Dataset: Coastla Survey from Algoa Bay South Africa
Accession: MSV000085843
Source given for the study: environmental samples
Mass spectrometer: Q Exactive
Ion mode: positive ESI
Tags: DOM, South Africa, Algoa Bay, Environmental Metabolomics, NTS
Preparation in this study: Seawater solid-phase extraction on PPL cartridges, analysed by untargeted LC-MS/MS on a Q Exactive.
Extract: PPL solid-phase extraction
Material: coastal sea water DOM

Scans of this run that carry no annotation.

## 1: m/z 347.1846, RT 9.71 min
347.1837, 999; 329.2054, 133; 329.1811, 129; 315.1959, 97; 315.1593, 152; 301.1806, 95; 287.1644, 123; 273.1492, 113; 269.1541, 126; 255.1381, 127; 227.1425, 96; 213.1269, 105; 185.1315, 92; 145.1007, 89; 133.1011, 93; 121.1013, 91; 107.0858, 96; 93.0704, 89

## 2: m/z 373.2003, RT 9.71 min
373.1991, 999; 355.2270, 107; 355.1902, 126; 341.1750, 135; 313.1801, 119; 239.1432, 104; 163.1119, 97; 149.0966, 110; 145.1014, 93; 135.0807, 134; 131.0858, 95; 121.1014, 125; 119.0859, 170; 107.0860, 154; 105.0704, 120; 95.0861, 124; 93.0703, 101; 81.0705, 99

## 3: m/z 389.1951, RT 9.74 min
389.1927, 999; 371.2223, 221; 357.2064, 145; 357.1669, 132; 283.1693, 146; 171.1167, 156; 159.1172, 134; 149.0967, 133; 145.1013, 165; 135.0808, 146; 133.1012, 187; 121.1013, 167; 119.0858, 182; 109.1017, 137; 109.0651, 137; 107.0861, 187; 95.0858, 203; 81.0705, 155

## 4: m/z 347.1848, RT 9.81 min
347.1833, 999; 329.2117, 189; 329.1737, 234; 315.1955, 185; 315.1591, 260; 287.1640, 211; 269.1535, 186; 255.1376, 186; 213.1273, 157; 159.1168, 199; 157.1011, 196; 145.1014, 160; 133.1011, 215; 121.1015, 159; 119.0856, 201; 109.1016, 210; 107.0856, 176; 95.0860, 183

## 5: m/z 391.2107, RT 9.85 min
391.2089, 516; 373.1991, 112; 359.2215, 141; 359.1833, 106; 313.1787, 110; 299.1639, 132; 197.1319, 174; 171.1168, 114; 157.1010, 118; 149.0234, 999; 133.1010, 168; 121.1013, 133; 119.0856, 146; 109.1016, 125; 107.0859, 175; 105.0701, 146; 95.0858, 159; 81.0704, 121

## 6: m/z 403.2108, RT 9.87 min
403.2079, 999; 385.2394, 182; 371.1855, 167; 175.1121, 152; 159.1167, 154; 145.1017, 170; 135.0806, 189; 133.1014, 180; 131.0859, 154; 123.0809, 181; 121.1012, 242; 119.0858, 227; 109.1015, 197; 107.0860, 196; 105.0702, 201; 95.0858, 180; 93.0704, 181; 81.0706, 206

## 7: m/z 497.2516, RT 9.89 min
497.2513, 999; 479.2788, 114; 229.1229, 120; 183.1171, 131; 177.1268, 109; 177.0911, 123; 173.0958, 134; 159.1169, 164; 157.1012, 108; 149.0955, 114; 135.1171, 114; 135.0806, 121; 133.1012, 204; 121.1015, 123; 119.0858, 206; 109.1015, 162; 95.0859, 155; 93.0699, 120

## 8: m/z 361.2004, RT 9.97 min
361.1993, 999; 343.2247, 240; 343.1915, 240; 329.1754, 359; 311.1659, 260; 301.1804, 224; 283.1698, 297; 269.1541, 226; 227.1432, 180; 147.1173, 185; 147.0809, 187; 145.1014, 182; 133.1016, 187; 119.0860, 200; 109.0654, 178; 107.0861, 259; 93.0704, 218; 81.0705, 193

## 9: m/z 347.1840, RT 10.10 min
347.1832, 999; 329.2115, 156; 329.1740, 164; 315.1960, 168; 315.1590, 168; 297.1843, 136; 287.1645, 157; 269.1906, 111; 269.1535, 146; 245.1530, 128; 227.1428, 118; 145.1012, 125; 133.1015, 161; 119.0857, 174; 107.0861, 117; 105.0702, 115; 95.0861, 158; 81.0705, 119

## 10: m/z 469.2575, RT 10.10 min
469.2626, 999; 451.2838, 136; 367.2262, 135; 175.1117, 130; 161.0962, 138; 159.1169, 122; 149.0959, 135; 147.1173, 102; 145.1013, 99; 133.1011, 146; 121.1014, 147; 119.0859, 105; 109.1015, 134; 109.0654, 102; 105.0703, 110; 95.0859, 191; 93.0704, 102; 81.0705, 146

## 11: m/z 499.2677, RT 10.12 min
499.2656, 999; 189.1276, 103; 187.1116, 104; 159.1174, 133; 149.0961, 99; 147.0808, 113; 145.1015, 180; 135.0809, 118; 133.1010, 243; 121.1015, 175; 119.0860, 213; 111.0810, 100; 109.0653, 102; 107.0860, 188; 105.0703, 141; 95.0862, 135; 93.0704, 170; 81.0705, 94

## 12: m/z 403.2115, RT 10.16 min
385.2369, 581; 371.2227, 541; 371.1812, 999; 325.1801, 515; 213.1274, 514; 173.0971, 524; 159.1170, 625; 157.1013, 557; 145.1013, 743; 135.0807, 579; 123.0808, 622; 121.1015, 587; 121.0649, 516; 119.0856, 835; 109.1013, 767; 107.0860, 792; 95.0861, 770; 81.0705, 625

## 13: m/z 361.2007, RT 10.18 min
361.1989, 999; 343.2267, 361; 329.1736, 400; 284.1728, 319; 283.1692, 438; 269.1530, 330; 173.1328, 285; 159.1169, 359; 157.1013, 313; 149.0963, 312; 147.1171, 344; 145.1014, 420; 135.0803, 283; 123.0807, 307; 121.1015, 332; 119.0859, 368; 107.0857, 425; 95.0859, 411

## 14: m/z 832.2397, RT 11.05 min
429.0871, 92; 418.9944, 74; 415.0382, 117; 373.0809, 181; 359.0276, 285; 355.0697, 999; 344.9764, 168; 299.0616, 983; 285.0096, 376; 283.0301, 102; 281.0504, 140; 268.9783, 101; 239.0948, 562; 225.0429, 302; 221.0843, 249; 167.0554, 382; 149.0448, 241; 91.0579, 649

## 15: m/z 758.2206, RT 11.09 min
503.1076, 47; 429.0886, 98; 415.0370, 120; 359.0285, 354; 355.0699, 114; 344.9763, 149; 299.0617, 999; 285.0096, 84; 283.0304, 67; 281.0510, 140; 239.0950, 231; 227.0224, 39; 225.0429, 199; 221.0844, 107; 167.0555, 307; 149.0449, 202; 114.0737, 47; 91.0579, 297

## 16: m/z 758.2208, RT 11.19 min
503.1071, 49; 429.0888, 104; 415.0368, 124; 359.0283, 359; 355.0700, 128; 344.9763, 149; 299.0616, 999; 285.0096, 89; 283.0305, 55; 281.0509, 157; 239.0949, 240; 227.0221, 42; 225.0429, 191; 221.0844, 105; 167.0554, 313; 149.0449, 228; 114.0737, 44; 91.0579, 317

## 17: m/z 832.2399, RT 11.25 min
429.0889, 89; 418.9932, 97; 415.0373, 104; 373.0804, 191; 359.0280, 294; 355.0696, 999; 344.9764, 144; 303.0200, 102; 299.0615, 995; 285.0096, 408; 281.0507, 125; 268.9771, 115; 239.0948, 591; 225.0426, 258; 221.0840, 233; 167.0555, 349; 149.0449, 212; 91.0578, 609

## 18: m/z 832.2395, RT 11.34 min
418.9948, 84; 415.0366, 92; 373.0809, 130; 359.0283, 260; 355.0699, 999; 344.9764, 143; 303.0194, 91; 299.0615, 919; 285.0096, 391; 281.0510, 106; 268.9774, 94; 239.0948, 596; 225.0429, 226; 221.0841, 228; 167.0554, 356; 149.0449, 222; 114.0737, 69; 91.0579, 588

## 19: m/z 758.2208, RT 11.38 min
503.1073, 53; 429.0885, 115; 415.0366, 125; 359.0282, 373; 355.0699, 134; 344.9763, 159; 341.0179, 44; 299.0616, 999; 285.0094, 97; 283.0302, 56; 281.0507, 159; 239.0948, 248; 227.0222, 45; 225.0428, 198; 221.0843, 121; 167.0554, 312; 149.0448, 244; 91.0579, 325

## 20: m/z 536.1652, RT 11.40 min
415.0360, 118; 359.0288, 84; 344.9763, 157; 299.0616, 999; 283.0301, 78; 281.0507, 148; 239.0950, 73; 225.0432, 47; 223.0641, 38; 167.0554, 259; 149.0449, 186; 91.0579, 128

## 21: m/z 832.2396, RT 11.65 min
429.0881, 86; 418.9945, 84; 415.0378, 104; 373.0804, 137; 359.0280, 285; 355.0698, 999; 344.9778, 140; 303.0200, 67; 299.0615, 892; 285.0093, 358; 281.0507, 107; 268.9781, 93; 239.0948, 568; 225.0428, 253; 221.0844, 227; 167.0555, 307; 149.0449, 174; 91.0579, 580

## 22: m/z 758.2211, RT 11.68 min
503.1070, 50; 429.0883, 109; 415.0363, 130; 359.0280, 365; 355.0696, 135; 344.9760, 151; 341.0172, 46; 299.0614, 999; 285.0093, 95; 283.0301, 57; 281.0506, 160; 239.0947, 252; 227.0220, 46; 225.0427, 206; 221.0841, 119; 167.0553, 307; 149.0447, 245; 91.0578, 300

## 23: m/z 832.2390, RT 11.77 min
418.9940, 91; 415.0364, 128; 373.0800, 147; 359.0282, 303; 355.0697, 999; 344.9755, 144; 303.0196, 67; 299.0615, 938; 285.0095, 410; 281.0502, 124; 268.9789, 115; 239.0948, 536; 225.0430, 286; 221.0843, 249; 167.0554, 359; 149.0449, 217; 114.0734, 77; 91.0579, 589

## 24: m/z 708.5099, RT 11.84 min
665.4564, 92; 663.4531, 404; 609.3993, 116; 607.3918, 577; 553.3364, 132; 551.3283, 569; 497.2729, 155; 496.2679, 140; 495.2656, 999; 439.2032, 542; 383.1405, 289; 359.0668, 101; 358.0692, 85; 357.0670, 97; 327.0774, 125; 301.0581, 81; 287.0057, 73; 91.0579, 190

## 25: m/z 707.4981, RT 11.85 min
664.4565, 433; 608.3940, 699; 552.3319, 617; 551.3278, 205; 496.2689, 999; 495.2658, 445; 440.2065, 444; 439.2034, 345; 384.1441, 245; 383.1396, 257; 361.0260, 118; 359.0668, 108; 358.0688, 179; 357.0678, 170; 327.0783, 124; 301.0585, 139; 287.0062, 127; 91.0579, 341

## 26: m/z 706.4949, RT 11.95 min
663.4535, 308; 607.3911, 545; 551.3284, 509; 495.2658, 999; 439.2032, 600; 383.1406, 371; 327.0779, 166

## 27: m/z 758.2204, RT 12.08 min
503.1075, 55; 429.0887, 106; 415.0366, 133; 359.0283, 372; 355.0699, 137; 344.9763, 149; 341.0173, 46; 299.0616, 999; 285.0095, 91; 283.0303, 60; 281.0508, 158; 239.0948, 237; 227.0220, 46; 225.0428, 196; 221.0843, 116; 167.0554, 300; 149.0448, 230; 91.0579, 284

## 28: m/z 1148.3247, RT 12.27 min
429.0884, 252; 371.1024, 269; 361.0274, 257; 360.0297, 218; 359.0278, 706; 357.0682, 389; 356.0701, 377; 355.0699, 999; 301.0602, 193; 300.0621, 218; 299.0618, 802; 286.0108, 219; 285.0093, 616; 268.9786, 194; 225.0424, 291; 167.0554, 327; 149.0451, 242; 91.0579, 951

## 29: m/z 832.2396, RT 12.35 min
429.0889, 84; 418.9957, 77; 415.0372, 92; 373.0809, 137; 359.0284, 254; 355.0700, 999; 344.9766, 147; 299.0617, 874; 285.0096, 383; 281.0509, 122; 268.9779, 103; 239.0949, 535; 225.0428, 223; 221.0842, 205; 167.0554, 329; 149.0449, 186; 114.0737, 71; 91.0579, 559

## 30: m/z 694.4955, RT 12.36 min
663.4522, 286; 607.3911, 363; 551.3281, 409; 495.2658, 999; 439.2030, 564; 383.1405, 323; 327.0786, 133

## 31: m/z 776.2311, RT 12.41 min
429.0886, 236; 373.0803, 87; 371.1010, 252; 359.0282, 590; 355.0699, 999; 341.0172, 72; 303.0200, 75; 299.0616, 868; 297.0823, 73; 285.0096, 611; 281.0508, 145; 268.9782, 172; 225.0428, 270; 223.0636, 319; 167.0554, 237; 149.0449, 177; 114.0736, 79; 91.0579, 625

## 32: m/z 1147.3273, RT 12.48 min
430.0894, 182; 429.0893, 176; 373.0826, 165; 371.1014, 180; 360.0285, 316; 359.0282, 652; 356.0692, 457; 355.0698, 999; 300.0642, 288; 299.0615, 894; 286.0076, 244; 285.0095, 616; 268.9789, 183; 239.0945, 270; 225.0429, 242; 167.0553, 326; 149.0450, 160; 91.0579, 897

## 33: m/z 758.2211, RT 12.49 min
503.1075, 51; 429.0884, 113; 415.0364, 135; 359.0281, 369; 355.0697, 132; 344.9761, 136; 341.0169, 47; 299.0615, 999; 285.0093, 83; 283.0301, 56; 281.0506, 160; 239.0947, 240; 227.0222, 41; 225.0428, 194; 221.0842, 116; 167.0553, 288; 149.0448, 216; 91.0578, 295

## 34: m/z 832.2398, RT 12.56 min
418.9954, 82; 415.0367, 109; 373.0804, 137; 359.0283, 264; 355.0699, 999; 344.9765, 151; 303.0202, 82; 299.0617, 934; 285.0097, 401; 281.0507, 125; 268.9780, 120; 239.0949, 583; 225.0428, 282; 221.0842, 238; 167.0554, 361; 149.0449, 210; 114.0736, 71; 91.0579, 594

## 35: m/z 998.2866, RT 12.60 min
429.0889, 242; 373.0793, 117; 371.1015, 197; 359.0285, 692; 355.0702, 999; 341.0193, 78; 303.0214, 108; 299.0618, 679; 285.0097, 557; 281.0510, 116; 268.9784, 168; 239.0948, 79; 225.0426, 191; 223.0633, 171; 167.0552, 207; 149.0448, 124; 114.0736, 100; 91.0579, 766

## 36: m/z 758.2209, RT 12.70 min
503.1065, 48; 429.0883, 110; 415.0364, 127; 359.0281, 371; 355.0697, 138; 344.9760, 154; 342.9969, 40; 299.0615, 999; 285.0094, 93; 283.0301, 59; 281.0507, 151; 239.0947, 234; 227.0219, 47; 225.0428, 199; 221.0842, 118; 167.0553, 302; 149.0448, 227; 91.0578, 321

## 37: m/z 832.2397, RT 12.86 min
429.0888, 77; 418.9957, 82; 415.0359, 104; 373.0804, 135; 359.0283, 266; 355.0698, 999; 344.9764, 139; 303.0200, 72; 299.0616, 873; 285.0095, 387; 281.0508, 125; 268.9782, 113; 239.0949, 493; 225.0427, 247; 221.0843, 219; 167.0554, 328; 149.0449, 211; 91.0579, 572

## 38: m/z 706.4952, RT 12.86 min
663.4536, 315; 607.3910, 488; 551.3286, 510; 495.2660, 999; 439.2032, 545; 383.1407, 282; 327.0773, 140

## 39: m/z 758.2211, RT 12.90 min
503.1068, 42; 429.0884, 99; 415.0367, 129; 359.0282, 372; 355.0698, 130; 344.9763, 159; 341.0175, 50; 299.0616, 999; 285.0095, 95; 283.0304, 64; 281.0506, 157; 239.0948, 251; 227.0219, 49; 225.0429, 211; 221.0842, 118; 167.0554, 347; 149.0448, 219; 91.0579, 340

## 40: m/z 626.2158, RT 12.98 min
429.0883, 119; 373.0806, 141; 371.1007, 244; 359.0280, 396; 355.0697, 999; 303.0201, 94; 299.0616, 621; 297.0817, 69; 285.0096, 597; 281.0500, 103; 268.9784, 140; 227.0224, 63; 225.0429, 324; 223.0636, 437; 167.0558, 86; 149.0450, 94; 114.0737, 76; 91.0579, 536

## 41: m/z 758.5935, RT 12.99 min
758.5931, 106; 429.0887, 100; 415.0367, 131; 360.0288, 61; 359.0283, 384; 355.0697, 123; 344.9763, 151; 300.0622, 130; 299.0616, 999; 285.0093, 93; 283.0304, 57; 281.0508, 145; 239.0948, 260; 225.0428, 205; 221.0844, 106; 167.0554, 320; 149.0448, 238; 91.0579, 323

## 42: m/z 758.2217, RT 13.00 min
503.1067, 60; 429.0885, 105; 415.0367, 135; 359.0283, 329; 355.0699, 138; 344.9764, 142; 299.0616, 999; 285.0095, 90; 283.0305, 63; 281.0507, 136; 239.0948, 242; 227.0221, 44; 225.0429, 210; 221.0843, 105; 167.0554, 310; 149.0449, 221; 114.0737, 48; 91.0579, 323
